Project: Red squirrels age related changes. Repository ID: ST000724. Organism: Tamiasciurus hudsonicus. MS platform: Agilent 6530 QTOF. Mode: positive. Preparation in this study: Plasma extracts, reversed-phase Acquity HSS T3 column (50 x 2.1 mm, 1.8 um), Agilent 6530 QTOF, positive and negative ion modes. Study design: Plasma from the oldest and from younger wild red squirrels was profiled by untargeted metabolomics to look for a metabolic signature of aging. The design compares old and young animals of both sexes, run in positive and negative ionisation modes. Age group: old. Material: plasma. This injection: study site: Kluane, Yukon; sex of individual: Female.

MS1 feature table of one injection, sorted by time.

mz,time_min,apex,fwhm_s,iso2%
465.291,21.97,3.9e3,9,-
357.255,21.97,3.5e3,3,-
450.760,21.97,3.5e3,6,-
528.360,21.97,3.5e3,2,-
458.764,21.97,3.5e3,5,-
469.293,21.97,3.3e3,8,-
280.234,21.98,5.6e3,4,-
116.986,21.98,5.4e3,12,-
395.277,21.98,4.9e3,6,-
455.313,21.98,4.7e3,4,-
167.013,21.98,4.6e3,12,-
904.523,21.98,4.4e3,15,-
467.290,21.98,3.2e3,4,-
882.512,21.99,1.4e4,15,-
403.288,21.99,1.1e4,2,-
487.322,21.99,5.3e3,6,-
910.531,21.99,4.9e3,17,-
394.775,21.99,4.6e3,2,-
805.568,22.00,9.4e3,4,-
860.529,22.00,9.4e3,13,74
600.286,22.00,4.2e3,4,-
758.449,22.00,3.3e3,10,-
428.770,22.00,3.2e3,2,-
548.301,22.01,7.4e3,2,-
798.978,22.01,5.8e3,2,-
427.762,22.01,5.2e3,4,-
801.984,22.01,5.1e3,2,-
184.073,22.01,4.7e3,4,-
502.324,22.01,3.9e3,2,-
549.311,22.01,3.8e3,3,-
288.634,22.02,1.6e4,4,-
287.634,22.02,8.7e3,4,-
368.235,22.02,7.3e3,3,-
289.632,22.02,7.2e3,4,-
886.537,22.02,5.8e3,19,-
735.452,22.02,5.7e3,3,-
345.210,22.02,5.0e3,4,-
219.174,22.02,5.0e3,5,-
270.277,22.02,4.4e3,3,-
558.300,22.02,4.2e3,4,-
